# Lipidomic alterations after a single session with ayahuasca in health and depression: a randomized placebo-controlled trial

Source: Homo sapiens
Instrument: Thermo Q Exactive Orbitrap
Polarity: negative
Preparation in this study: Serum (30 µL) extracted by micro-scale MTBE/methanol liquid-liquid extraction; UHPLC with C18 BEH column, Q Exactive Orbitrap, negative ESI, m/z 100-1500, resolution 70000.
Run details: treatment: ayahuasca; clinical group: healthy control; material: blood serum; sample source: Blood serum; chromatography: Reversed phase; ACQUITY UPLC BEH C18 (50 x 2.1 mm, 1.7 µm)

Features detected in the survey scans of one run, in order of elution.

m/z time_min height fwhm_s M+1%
301.166 5.80 8.1e4 9 -
141.022 5.81 2.7e5 72 -
188.972 5.81 1.1e5 9 -
127.076 5.81 1.1e5 31 -
148.970 5.82 3.6e5 117 -
167.071 5.82 8.6e4 4 -
213.113 5.82 8.0e4 15 -
255.124 5.82 7.7e4 9 -
469.885 5.84 1.5e5 28 -
442.866 5.85 1.2e5 100 -
176.981 5.85 1.1e5 20 -
216.918 5.86 1.5e5 46 -
314.916 5.86 9.2e4 133 -
225.113 5.86 8.6e4 13 -
139.007 5.86 8.5e4 9 -
333.155 5.86 8.4e4 12 -
361.187 5.86 7.8e4 23 -
300.263 5.87 1.0e5 30 -
274.962 5.87 9.5e4 46 -
168.030 5.89 9.3e4 23 -
217.108 5.89 8.8e4 20 -
591.279 5.89 8.4e4 20 -
245.103 5.89 8.2e4 18 -
224.023 5.90 1.1e5 96 -
248.080 5.91 9.5e4 13 -
237.950 5.91 8.8e4 34 -
229.108 5.91 8.2e4 22 -
146.960 5.92 1.7e5 25 -
217.089 5.92 1.5e5 25 -
233.979 5.92 9.5e4 46 -
246.994 5.92 8.8e4 17 -
139.023 5.92 8.1e4 11 -
175.097 5.93 1.1e5 12 -
147.970 5.93 8.2e4 30 -
231.943 5.93 7.7e4 11 -
221.999 5.95 1.3e5 36 -
227.093 5.95 7.8e4 8 -
270.252 5.96 1.1e5 70 -
229.144 5.96 8.4e4 33 -
413.221 5.96 7.8e4 4 -
157.994 5.97 8.8e4 34 -
146.974 5.97 7.7e4 8 -
141.011 5.98 2.5e5 15 -
259.119 5.98 1.1e5 9 -
140.973 5.98 1.0e5 9 -
290.906 5.98 8.4e4 8 -
415.306 5.99 1.3e5 12 -
406.936 5.99 7.9e4 15 -
142.012 5.99 7.9e4 13 -
369.301 6.01 9.8e4 84 -
492.247 6.02 9.6e4 11 -
568.226 6.02 8.2e4 7 -
616.326 6.03 8.3e4 19 -
141.063 6.04 1.1e5 5 -
358.951 6.04 9.0e4 15 -
524.982 6.04 7.8e4 9 -
459.260 6.04 7.7e4 8 -
309.280 6.05 3.3e5 7 26
112.002 6.05 1.0e5 38 -
243.160 6.05 8.1e4 23 -
391.316 6.07 1.1e5 93 -
142.910 6.07 9.7e4 33 -
229.045 6.08 9.4e4 50 -
145.087 6.08 7.6e4 83 -
136.017 6.08 7.6e4 10 -
141.011 6.09 2.5e5 6 -
283.192 6.09 8.4e4 5 -
146.918 6.09 7.7e4 13 -
129.019 6.10 9.5e4 36 -
372.865 6.10 8.7e4 26 -
845.610 6.10 8.0e4 26 -
396.146 6.10 7.8e4 8 -
569.222 6.12 8.1e4 5 -
251.148 6.12 7.6e4 14 -
141.011 6.13 2.5e5 6 -
480.309 6.13 1.0e5 7 -
219.999 6.13 1.0e5 41 -
412.874 6.13 9.0e4 44 -
301.078 6.13 8.8e4 7 -
161.045 6.13 7.9e4 15 -
139.007 6.13 7.8e4 12 -
391.306 6.13 7.7e4 10 -
168.030 6.14 1.1e5 70 -
149.061 6.14 8.2e4 11 -
213.016 6.14 7.8e4 12 -
376.944 6.15 9.8e4 12 -
568.948 6.16 8.9e4 7 -
216.917 6.18 1.7e5 28 -
465.280 6.19 1.2e5 29 -
213.113 6.19 1.1e5 16 -
457.998 6.19 1.0e5 74 -
246.994 6.19 8.9e4 35 -
604.362 6.20 1.6e5 12 -
347.878 6.21 1.1e5 23 -
428.915 6.21 8.8e4 17 -
159.976 6.21 8.5e4 17 -
167.071 6.21 7.6e4 14 -
357.192 6.22 1.0e5 24 -
331.176 6.22 7.9e4 13 -
141.011 6.24 2.6e5 19 -
274.962 6.24 9.3e4 33 -
406.936 6.24 8.5e4 15 -
117.056 6.25 7.6e4 13 -
146.960 6.26 1.7e5 21 -
194.928 6.26 1.0e5 70 -
173.045 6.26 8.1e4 4 -
376.891 6.26 7.9e4 6 -
286.951 6.26 7.9e4 7 -
508.357 6.27 8.1e4 9 -
176.981 6.27 8.1e4 12 -
547.312 6.28 1.4e5 21 -
371.171 6.28 8.1e4 26 -
189.980 6.30 2.9e5 11 -
597.217 6.30 1.3e5 33 -
522.239 6.30 9.0e4 5 -
139.023 6.31 8.9e4 29 -
197.963 6.32 2.2e5 115 -
116.080 6.32 7.7e4 9 -
140.973 6.33 1.3e5 11 -
141.024 6.33 1.2e5 20 -
423.384 6.33 1.1e5 39 -
123.056 6.33 8.7e4 17 -
139.077 6.33 7.9e4 9 -
248.080 6.34 1.3e5 52 -
217.014 6.36 3.3e5 25 -
217.089 6.36 1.5e5 14 -
543.230 6.36 1.1e5 22 -
412.874 6.36 8.6e4 10 -
407.265 6.37 1.2e5 39 -
492.247 6.37 9.6e4 45 -
163.040 6.37 9.6e4 20 -
194.940 6.37 7.8e4 7 -
157.036 6.38 1.0e5 51 -
218.963 6.39 8.7e4 41 -
211.931 6.39 8.5e4 57 -
257.103 6.39 7.7e4 32 -
412.950 6.41 9.7e4 8 -
522.239 6.41 8.5e4 17 -
229.108 6.41 8.2e4 16 -
225.113 6.41 8.1e4 21 -
299.186 6.41 7.9e4 20 -
169.017 6.41 7.7e4 18 -
327.181 6.42 1.1e5 25 -
223.028 6.42 7.7e4 9 -
146.960 6.44 1.8e5 11 -
371.868 6.44 1.5e5 44 -
424.856 6.44 9.7e4 114 -
568.226 6.44 9.0e4 10 -
217.087 6.45 1.5e5 31 -
513.302 6.45 9.0e4 9 -
147.013 6.45 8.9e4 102 -
117.056 6.45 8.2e4 20 -
391.306 6.45 7.8e4 15 -
142.910 6.47 9.8e4 73 -
256.958 6.47 8.3e4 7 -
406.936 6.47 8.3e4 48 -
224.023 6.47 8.1e4 4 -
153.092 6.47 7.6e4 6 -
217.013 6.48 2.9e5 11 -
219.999 6.48 1.1e5 27 -
372.865 6.48 9.3e4 22 -
142.012 6.48 8.3e4 53 -
405.213 6.48 7.8e4 6 -
431.228 6.49 8.3e4 22 -
141.022 6.50 2.6e5 52 -
365.889 6.50 1.3e5 146 -
301.077 6.50 8.3e4 17 -
357.192 6.51 9.4e4 7 -
186.114 6.51 8.5e4 57 -
225.149 6.51 8.1e4 12 -
465.280 6.53 1.6e5 25 -
371.170 6.53 1.2e5 8 -
255.124 6.53 9.3e4 31 -
157.994 6.53 8.8e4 21 -
286.951 6.54 8.3e4 14 -
298.157 6.54 7.8e4 4 -
418.913 6.55 9.8e4 8 -
217.090 6.56 1.2e5 14 -
311.296 6.58 1.5e5 12 -
169.123 6.58 8.3e4 6 -
217.013 6.59 2.9e5 12 -
255.961 6.59 1.1e5 30 -
176.981 6.59 1.0e5 23 -
187.134 6.59 9.8e4 108 -
343.176 6.59 8.1e4 24 -
580.362 6.60 1.7e5 9 -
149.061 6.60 8.6e4 9 -
331.176 6.60 8.1e4 4 -
355.978 6.61 4.5e5 149 -
140.973 6.61 1.3e5 17 -
231.087 6.61 9.0e4 31 -
375.202 6.61 8.9e4 12 -
229.144 6.62 8.8e4 33 -
316.925 6.62 7.9e4 9 -
209.004 6.63 8.2e4 27 -
361.187 6.63 7.6e4 17 -
183.005 6.65 9.3e4 72 -
490.873 6.65 8.8e4 28 -
574.966 6.65 8.2e4 14 -
375.166 6.66 8.0e4 23 -
136.863 6.66 7.8e4 8 -
415.234 6.67 8.7e4 43 -
147.014 6.67 8.3e4 9 -
224.023 6.67 8.1e4 8 -
141.011 6.68 2.6e5 27 -
299.150 6.68 1.0e5 81 -
146.960 6.69 1.6e5 33 -
217.108 6.69 1.1e5 46 -
343.037 6.69 9.1e4 8 -
469.312 6.69 9.0e4 21 -
229.108 6.69 7.6e4 22 -
183.033 6.71 7.7e4 20 -
331.176 6.71 7.6e4 12 -
141.062 6.72 1.3e5 22 -
246.994 6.72 9.4e4 16 -
303.145 6.72 7.8e4 14 -
347.878 6.73 8.8e4 27 -
517.003 6.73 7.6e4 16 -
217.013 6.74 3.1e5 18 -
171.020 6.74 1.1e5 36 -
112.002 6.74 1.1e5 25 -
161.045 6.74 1.0e5 66 -
245.103 6.74 7.7e4 7 -
167.071 6.74 7.5e4 9 -
543.230 6.76 8.4e4 9 -
216.988 6.77 1.4e5 17 -
122.033 6.77 1.1e5 112 -
230.028 6.77 9.9e4 57 -
169.017 6.77 8.9e4 9 -
451.875 6.78 9.9e4 31 -
479.323 6.78 8.7e4 36 -
194.928 6.79 9.7e4 13 -
163.040 6.82 1.1e5 17 -
141.025 6.82 1.0e5 7 -
233.979 6.82 9.8e4 35 -
188.972 6.82 9.7e4 60 -
253.144 6.82 8.9e4 26 -
300.263 6.82 7.8e4 12 -
465.335 6.83 1.3e5 27 -
221.999 6.83 1.1e5 31 -
146.918 6.83 8.9e4 49 -
274.962 6.83 8.5e4 25 -
465.352 6.83 8.2e4 6 -
123.056 6.83 8.2e4 4 -
301.129 6.83 8.1e4 12 -
234.929 6.84 8.7e4 12 -
313.238 6.84 7.8e4 10 -
285.207 6.84 7.7e4 14 -
117.056 6.84 7.7e4 6 -
572.805 6.85 8.7e4 6 -
216.919 6.87 1.5e5 30 -
159.103 6.87 1.3e5 14 -
286.951 6.87 8.4e4 14 -
256.958 6.89 8.2e4 12 -
298.247 6.89 8.0e4 9 -
240.945 6.89 7.8e4 8 -
188.898 6.90 2.4e5 117 -
271.119 6.90 9.5e4 61 -
141.061 6.91 1.4e5 26 -
175.097 6.91 1.0e5 20 -
116.080 6.91 8.3e4 25 -
418.913 6.91 7.7e4 4 -
375.166 6.93 7.7e4 17 -
239.129 6.94 1.1e5 33 -
241.181 6.94 1.0e5 72 -
331.176 6.95 9.3e4 6 -
183.033 6.95 8.0e4 7 -
407.282 6.95 7.8e4 15 -
190.895 6.96 2.1e5 113 -
259.119 6.96 1.0e5 25 -
531.283 6.96 7.7e4 6 -
255.124 6.97 9.5e4 35 -
431.229 6.97 7.7e4 13 -
445.243 6.97 7.6e4 30 -
141.022 6.99 2.7e5 32 -
591.280 6.99 9.3e4 73 -
280.236 6.99 8.9e4 27 -
165.041 6.99 8.6e4 30 -
141.011 7.00 2.5e5 20 -
117.056 7.00 7.9e4 21 -
336.952 7.00 7.6e4 4 -
513.303 7.01 9.6e4 17 -
216.992 7.02 3.4e5 59 -
146.971 7.02 1.7e5 61 -
543.229 7.02 9.6e4 27 -
213.114 7.03 7.9e4 25 -
636.349 7.04 3.5e5 11 -
480.309 7.04 1.4e5 8 -
246.994 7.04 9.0e4 18 -
216.916 7.06 1.2e5 25 -
530.302 7.06 1.2e5 12 -
712.335 7.06 1.1e5 8 -
237.951 7.07 1.1e5 57 -
233.979 7.07 8.1e4 7 -
334.993 7.07 7.9e4 14 -
216.985 7.07 7.9e4 7 -
637.353 7.08 1.2e5 13 -
257.240 7.08 8.3e4 9 -
393.278 7.09 2.9e5 7 -
540.329 7.09 1.9e5 6 -
395.275 7.09 1.1e5 4 -
410.163 7.09 1.0e5 17 -
287.044 7.09 7.8e4 7 -
465.280 7.11 1.5e5 11 -
403.306 7.11 1.4e5 7 -
408.870 7.11 9.1e4 51 -
116.921 7.11 8.9e4 15 -
381.337 7.12 9.1e4 52 -
141.063 7.13 1.2e5 10 -
217.090 7.13 1.2e5 8 -
227.092 7.13 7.6e4 20 -
229.045 7.14 7.9e4 36 -
369.301 7.15 9.1e4 16 -
471.263 7.15 7.8e4 17 -
217.014 7.17 2.7e5 9 -
141.011 7.17 2.4e5 4 -
146.960 7.17 1.6e5 28 -
229.108 7.17 1.1e5 5 -
356.977 7.18 1.1e5 53 -
457.998 7.18 1.0e5 26 -
290.906 7.18 1.0e5 69 -
469.311 7.18 8.8e4 25 -
141.022 7.19 2.6e5 41 -
373.897 7.20 2.1e5 118 -
140.972 7.20 1.5e5 63 -
434.932 7.20 9.9e4 41 -
123.056 7.20 8.9e4 22 -
333.155 7.20 8.7e4 5 -
403.197 7.20 8.0e4 6 -
218.963 7.21 8.7e4 12 -
125.043 7.23 1.1e5 20 -
412.874 7.23 1.1e5 48 -
225.113 7.24 9.4e4 42 -
169.017 7.24 8.7e4 23 -
183.033 7.24 7.9e4 5 -
406.936 7.24 7.6e4 12 -
393.905 7.25 1.5e5 8 -
197.118 7.25 8.6e4 5 -
508.357 7.25 7.7e4 4 -
346.879 7.26 3.6e5 149 -
385.971 7.28 1.3e5 80 -
149.061 7.28 8.7e4 33 -
286.951 7.28 7.6e4 15 -
364.928 7.29 1.3e5 12 -
267.233 7.30 1.1e5 43 -
431.229 7.31 9.1e4 23 -
168.030 7.31 8.3e4 12 -
415.234 7.31 8.2e4 18 -
581.365 7.32 3.2e5 11 -
146.960 7.32 1.6e5 15 -
145.087 7.32 7.7e4 28 -
217.108 7.34 9.0e4 13 -
118.041 7.35 1.2e5 70 -
211.098 7.35 8.4e4 10 -
435.861 7.35 7.9e4 13 -
141.022 7.36 2.8e5 41 -
216.918 7.36 1.4e5 14 -
165.041 7.36 1.2e5 20 -
237.950 7.36 1.1e5 49 -
280.236 7.36 9.1e4 12 -
216.994 7.37 2.8e5 60 -
539.345 7.38 7.9e4 7 -
149.009 7.38 7.5e4 6 -
163.040 7.40 1.0e5 32 -
259.155 7.40 8.8e4 75 -
153.092 7.40 7.8e4 3 -
140.913 7.41 1.4e5 46 -
243.953 7.41 8.7e4 3 -
204.026 7.42 8.8e4 14 -
375.166 7.42 8.5e4 15 -
347.878 7.42 8.3e4 23 -
387.203 7.43 1.0e5 38 -
193.087 7.43 8.2e4 22 -
227.165 7.44 1.4e5 20 -
216.989 7.44 1.2e5 7 -
127.076 7.44 8.8e4 23 -
445.242 7.44 7.8e4 7 -
328.959 7.46 3.4e5 155 -
445.257 7.46 1.8e5 7 -
300.081 7.46 1.2e5 24 -
245.103 7.46 9.2e4 22 -
591.280 7.47 3.9e5 7 45
497.316 7.47 1.5e5 7 -
417.554 7.47 1.3e5 7 -
639.264 7.47 1.2e5 7 -
483.310 7.47 9.9e4 4 -
255.961 7.47 9.9e4 23 -
175.097 7.47 9.2e4 47 -
183.033 7.47 9.0e4 9 -
341.269 7.47 8.4e4 6 -
285.207 7.47 8.1e4 21 -
153.092 7.47 8.0e4 12 -
280.974 7.48 4.1e5 14 -
252.979 7.48 2.3e5 18 -
510.328 7.48 2.0e5 5 -
531.284 7.48 1.6e5 6 -
139.007 7.48 1.1e5 18 -
389.182 7.48 8.4e4 26 -
298.247 7.48 8.2e4 9 -
141.011 7.49 2.8e5 23 -
